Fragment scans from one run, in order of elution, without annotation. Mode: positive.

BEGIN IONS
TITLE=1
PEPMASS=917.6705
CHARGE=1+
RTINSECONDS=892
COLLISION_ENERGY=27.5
835.6625 19
822.7365 12
776.5948 46
694.2621 13
652.6019 100
553.5475 10
534.7825 12
392.2022 12
375.0526 10
257.7688 10
184.0739 30
149.0709 9
146.9821 21
97.8677 8
91.9541 23
91.9481 15
86.0966 29
END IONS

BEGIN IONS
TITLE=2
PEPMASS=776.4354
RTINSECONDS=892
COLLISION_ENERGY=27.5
652.6017 63
650.4928 4
563.0400 5
524.8442 5
520.3915 4
509.1078 4
414.7012 4
352.0589 18
239.0959 7
185.0775 15
184.0738 100
146.9823 17
93.9960 4
91.9545 16
91.9481 11
65.9313 3
END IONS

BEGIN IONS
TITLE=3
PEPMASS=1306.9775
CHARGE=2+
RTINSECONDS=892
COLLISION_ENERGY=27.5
2583.0139 53
2163.2874 63
2021.5802 49
1932.5016 45
1375.0197 53
1260.7316 45
1006.7041 52
980.3117 51
836.6786 51
777.6056 47
776.5979 83
653.6134 44
652.6057 100
648.3303 41
555.1950 41
450.6895 35
278.2474 30
266.8902 34
194.6688 27
END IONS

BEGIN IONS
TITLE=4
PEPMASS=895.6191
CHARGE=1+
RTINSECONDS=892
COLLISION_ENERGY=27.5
776.5859 42
652.6006 100
371.3864 28
184.0732 40
163.8954 28
91.9535 73
91.9480 47
64.9659 26
END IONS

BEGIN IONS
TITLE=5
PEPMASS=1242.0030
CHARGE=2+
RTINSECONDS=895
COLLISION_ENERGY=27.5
836.6725 21
835.6685 49
778.6004 2
777.5980 32
776.5950 96
653.6063 29
652.6022 100
198.0899 2
END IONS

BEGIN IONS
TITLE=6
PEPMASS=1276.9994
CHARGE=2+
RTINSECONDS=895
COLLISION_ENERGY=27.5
2224.5015 5
1899.5742 4
1124.1793 3
925.8022 4
839.6708 4
837.6778 9
836.6724 52
835.6683 70
778.6083 14
777.5971 67
776.5947 100
654.6077 9
653.6049 57
652.6023 92
588.8915 4
473.3675 3
381.6139 3
351.7383 3
253.1744 2
242.6364 2
END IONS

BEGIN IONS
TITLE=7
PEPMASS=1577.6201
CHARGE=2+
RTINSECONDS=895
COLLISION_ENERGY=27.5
2362.9358 8
1732.0712 8
1506.8949 11
1200.8175 40
1199.8164 96
1151.0299 8
836.6718 18
835.6715 64
777.5994 21
776.5962 100
653.6042 19
652.6017 90
475.1728 6
366.4531 5
282.3383 5
227.7532 5
END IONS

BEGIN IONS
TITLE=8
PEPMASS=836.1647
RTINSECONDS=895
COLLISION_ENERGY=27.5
777.5999 7
776.5920 27
653.6058 19
652.7079 3
652.6024 100
146.9821 25
91.9513 7
86.0967 32
END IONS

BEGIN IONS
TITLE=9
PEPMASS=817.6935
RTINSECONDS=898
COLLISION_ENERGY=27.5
186.0784 4
185.0774 15
184.0739 100
86.0967 4
END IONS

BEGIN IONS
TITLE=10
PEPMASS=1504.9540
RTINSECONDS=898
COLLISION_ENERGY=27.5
1158.1740 12
1140.3937 14
732.3536 13
652.6019 15
633.6296 15
583.3212 13
440.8698 12
377.0315 11
266.0674 11
265.2720 30
264.2695 35
205.0914 25
204.0870 100
186.0767 44
173.0406 10
144.0655 21
138.0559 11
129.1288 9
126.0552 20
113.1240 10
END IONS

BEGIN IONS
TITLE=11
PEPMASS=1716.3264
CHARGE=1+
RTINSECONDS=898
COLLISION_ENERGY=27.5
836.6678 27
835.6671 34
777.6005 36
776.5939 82
653.6085 45
652.5981 100
375.1029 11
356.7226 12
330.0570 11
304.9075 12
265.1827 11
244.2145 11
204.3102 11
162.5925 9
158.6331 10
136.3374 8
126.8126 7
126.7828 8
END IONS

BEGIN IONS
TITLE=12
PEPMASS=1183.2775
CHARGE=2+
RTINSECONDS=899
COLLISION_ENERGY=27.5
1534.4658 20
1530.8953 24
1529.8867 32
1528.8673 19
1201.8387 28
1200.8298 100
1199.8167 93
835.6682 29
834.5587 18
777.5991 50
776.5995 60
676.7105 19
653.6072 57
652.6063 70
261.2138 11
235.9181 12
212.5383 11
END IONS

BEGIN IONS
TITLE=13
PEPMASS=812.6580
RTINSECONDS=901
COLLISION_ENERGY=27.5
753.5443 8
629.5436 26
628.5912 3
607.5676 21
469.2730 3
184.0738 24
146.9822 100
109.1015 3
97.1016 3
95.0859 3
91.9523 3
86.0967 31
85.1015 2
71.0857 3
57.0704 3
END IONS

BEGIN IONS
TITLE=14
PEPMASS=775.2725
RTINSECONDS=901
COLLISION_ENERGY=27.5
601.9328 2
333.2831 2
302.0600 2
301.0585 4
300.0641 6
299.0625 8
297.1028 3
295.1021 3
241.0928 13
240.0961 16
239.0957 24
227.0418 4
226.0443 4
225.0432 11
222.0857 2
221.0855 5
185.0772 8
184.0739 100
169.0525 4
168.0557 3
167.0556 15
149.0452 4
140.1538 2
133.0153 2
91.9541 7
91.9478 4
91.0577 5
88.9488 2
END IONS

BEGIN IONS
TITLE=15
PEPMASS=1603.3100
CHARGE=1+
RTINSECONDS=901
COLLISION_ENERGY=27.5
728.9528 5
627.5978 6
626.5865 6
615.9723 5
540.0414 4
538.6161 5
506.0566 4
499.5301 4
391.9383 4
324.8620 4
307.8148 3
285.6684 3
253.4343 3
253.1212 3
236.5068 3
231.9135 3
186.1990 3
185.0765 10
184.0739 100
172.4976 3
147.3760 3
146.9815 3
138.8466 2
END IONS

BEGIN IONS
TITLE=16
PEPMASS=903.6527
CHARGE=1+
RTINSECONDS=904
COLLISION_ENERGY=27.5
835.6696 14
776.5944 58
652.6025 100
184.0741 7
146.9824 17
124.9709 2
91.9517 8
86.0967 20
END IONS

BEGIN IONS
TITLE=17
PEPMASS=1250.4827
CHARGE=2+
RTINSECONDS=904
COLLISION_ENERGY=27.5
1424.8737 6
1039.3542 6
836.6677 7
835.6703 28
810.6522 20
809.6529 64
777.5957 10
776.5943 43
751.5745 23
750.5787 100
653.6113 8
652.6008 36
627.5916 15
626.5863 65
332.8241 5
271.1248 5
248.0063 5
194.4399 4
END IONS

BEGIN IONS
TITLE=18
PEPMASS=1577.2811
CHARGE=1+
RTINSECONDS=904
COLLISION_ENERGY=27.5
750.5850 5
692.8892 3
626.5925 7
267.6453 2
198.0881 2
186.0773 3
185.0773 6
184.0739 100
124.9997 3
END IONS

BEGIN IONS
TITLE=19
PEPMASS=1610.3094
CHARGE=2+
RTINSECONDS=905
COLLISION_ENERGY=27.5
1829.3438 15
1528.4489 13
955.1675 11
864.6663 14
836.3074 13
810.6562 46
809.6542 82
777.6027 12
776.5970 18
764.5701 15
751.5845 53
750.5779 100
652.6036 21
627.5939 41
626.5866 81
382.3130 11
369.7665 11
END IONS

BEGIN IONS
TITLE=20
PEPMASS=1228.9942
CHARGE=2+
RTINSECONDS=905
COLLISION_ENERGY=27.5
2347.5125 29
1126.0261 23
836.6921 18
835.6760 46
809.6536 43
777.6069 34
776.6025 96
751.5791 18
750.5814 77
653.6091 24
652.6008 100
626.5828 77
272.7178 13
250.3131 15
END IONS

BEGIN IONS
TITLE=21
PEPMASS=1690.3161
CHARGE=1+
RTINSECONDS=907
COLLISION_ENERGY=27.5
1094.1144 25
944.1486 23
835.6786 29
810.6519 30
809.6623 45
776.5936 47
751.5887 48
750.5805 47
653.6126 38
652.6038 60
627.5913 30
626.5921 100
602.2089 24
303.5189 25
209.5948 17
146.9814 14
128.2105 15
END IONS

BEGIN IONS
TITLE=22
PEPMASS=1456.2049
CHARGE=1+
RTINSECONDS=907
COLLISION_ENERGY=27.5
1046.4591 41
903.7021 39
751.5856 84
750.5746 79
652.5922 41
627.5844 79
626.5862 100
310.9592 33
173.9019 38
161.1431 37
END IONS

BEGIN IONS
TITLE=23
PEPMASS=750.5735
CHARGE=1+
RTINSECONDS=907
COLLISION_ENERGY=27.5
750.5755 17
684.9672 7
626.5862 100
617.1161 7
586.5978 7
501.8384 6
443.2437 7
184.0740 14
146.9822 35
95.9769 6
91.9555 12
91.9491 41
END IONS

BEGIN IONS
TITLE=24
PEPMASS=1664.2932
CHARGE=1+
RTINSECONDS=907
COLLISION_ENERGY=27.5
979.8824 11
809.6522 60
751.5931 11
750.5779 86
652.5999 14
626.5862 100
552.1569 9
537.3613 10
492.3325 10
272.0059 8
227.3129 6
184.0741 11
182.8165 7
172.4030 6
149.1909 6
146.9819 12
END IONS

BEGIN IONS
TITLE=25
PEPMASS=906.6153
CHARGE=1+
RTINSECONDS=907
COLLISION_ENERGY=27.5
838.6298 51
818.1812 26
655.5692 61
633.5903 26
610.3711 25
565.1685 24
473.1623 27
146.9823 90
91.9523 100
89.8926 21
86.0966 51
END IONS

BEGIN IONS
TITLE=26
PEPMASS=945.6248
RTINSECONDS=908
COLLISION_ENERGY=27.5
809.6519 17
779.4391 3
750.5794 71
626.5860 100
588.3755 4
177.8973 3
146.9823 15
91.9498 12
86.0967 15
END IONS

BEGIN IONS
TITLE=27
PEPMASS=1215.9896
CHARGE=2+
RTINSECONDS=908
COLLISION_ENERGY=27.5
1133.7544 9
836.6783 9
835.6729 27
810.6574 15
809.6539 54
777.6094 11
776.5915 44
751.5863 32
750.5811 100
653.6028 14
652.6063 36
627.5908 23
626.5860 82
331.3696 7
309.6977 7
291.8446 6
259.5715 6
243.4263 8
184.1889 5
179.0050 5
168.4666 6
166.8841 5
END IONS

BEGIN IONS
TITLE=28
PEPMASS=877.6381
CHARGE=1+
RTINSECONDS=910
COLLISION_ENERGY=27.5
809.6556 15
750.5798 63
626.5866 100
185.0773 4
184.0739 33
146.9822 16
91.9533 3
86.0967 24
END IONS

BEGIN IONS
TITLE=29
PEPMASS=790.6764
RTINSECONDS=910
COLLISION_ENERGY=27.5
186.0787 3
185.0776 4
184.0740 100
86.0966 3
END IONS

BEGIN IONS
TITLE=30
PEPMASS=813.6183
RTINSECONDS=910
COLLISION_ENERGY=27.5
184.0740 100
146.9823 3
86.0966 5
END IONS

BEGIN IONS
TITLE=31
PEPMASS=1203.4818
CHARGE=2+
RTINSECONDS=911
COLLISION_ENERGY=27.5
1759.2126 17
1422.9629 16
1094.2773 13
810.6478 14
809.6516 72
751.5864 32
750.5767 100
722.6917 11
627.5921 24
626.5878 91
528.4527 10
507.1611 10
452.8946 10
324.6248 8
309.2792 13
297.4971 9
235.4843 8
200.7186 8
END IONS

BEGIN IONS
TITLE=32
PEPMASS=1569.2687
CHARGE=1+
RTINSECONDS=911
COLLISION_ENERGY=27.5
595.9114 12
310.6430 9
291.9199 7
288.3913 7
186.3394 7
184.0739 100
173.7514 6
158.3403 6
137.5740 5
END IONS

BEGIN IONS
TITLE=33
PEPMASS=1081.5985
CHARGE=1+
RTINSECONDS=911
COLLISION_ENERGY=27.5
809.6509 50
750.5821 100
658.8011 12
626.5859 91
536.5476 13
439.7672 11
433.8674 11
345.3035 11
133.0868 11
91.9525 60
86.0969 22
77.9744 9
END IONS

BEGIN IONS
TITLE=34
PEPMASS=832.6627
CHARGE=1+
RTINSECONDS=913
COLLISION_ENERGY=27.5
832.6661 100
652.5931 1
396.4830 1
387.2901 1
321.8986 1
184.0743 1
149.0678 1
146.9828 1
91.9543 1
91.9484 1
END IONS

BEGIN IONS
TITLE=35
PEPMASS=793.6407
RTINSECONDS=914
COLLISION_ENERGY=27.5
615.6284 3
613.6098 2
283.2829 5
282.2800 9
265.2727 61
264.2693 100
253.2726 7
252.2694 11
186.0786 2
185.0770 3
184.0738 9
91.9513 5
END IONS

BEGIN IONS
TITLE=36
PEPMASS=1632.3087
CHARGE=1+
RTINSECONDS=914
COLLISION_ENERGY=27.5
1121.2788 100
763.5684 64
750.5781 64
614.9703 52
367.2462 52
276.9713 46
267.7943 43
193.5583 40
END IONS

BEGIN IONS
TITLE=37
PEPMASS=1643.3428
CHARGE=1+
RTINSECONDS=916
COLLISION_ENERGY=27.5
1231.6907 8
939.1541 8
833.6703 68
832.6650 100
765.5262 7
750.5752 8
542.4417 7
504.2440 7
206.8284 5
135.9512 5
114.9447 3
END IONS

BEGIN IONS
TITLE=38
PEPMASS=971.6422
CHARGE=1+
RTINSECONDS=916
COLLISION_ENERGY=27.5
776.5942 52
662.7913 26
652.6005 95
509.5038 27
110.9848 25
109.0920 21
91.9548 83
91.9483 100
85.0237 23
END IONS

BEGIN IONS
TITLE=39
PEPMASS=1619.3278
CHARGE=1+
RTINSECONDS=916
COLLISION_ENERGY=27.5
1303.8474 13
810.6588 22
809.6572 29
751.5858 51
750.5817 74
627.5892 65
626.5885 100
446.4087 10
264.2690 9
233.3204 8
219.4879 7
194.6012 9
157.6189 7
146.9820 16
136.2695 6
125.8354 6
124.9463 5
119.1814 6
END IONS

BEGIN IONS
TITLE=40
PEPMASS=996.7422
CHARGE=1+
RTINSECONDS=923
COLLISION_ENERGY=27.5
802.5604 33
637.5519 100
440.5359 32
361.2728 36
319.0553 31
264.0112 37
219.1746 74
209.1413 29
167.1472 27
137.9855 30
91.9545 85
91.9482 49
85.1017 68
71.0857 71
END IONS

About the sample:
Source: Mus musculus
Mass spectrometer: Thermo Q Exactive Orbitrap
Medium: high-fat diet
Material: blood plasma
Treatment: dimethyl fumarate
Sample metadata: diet: HFD; sample source: Plasma
Project: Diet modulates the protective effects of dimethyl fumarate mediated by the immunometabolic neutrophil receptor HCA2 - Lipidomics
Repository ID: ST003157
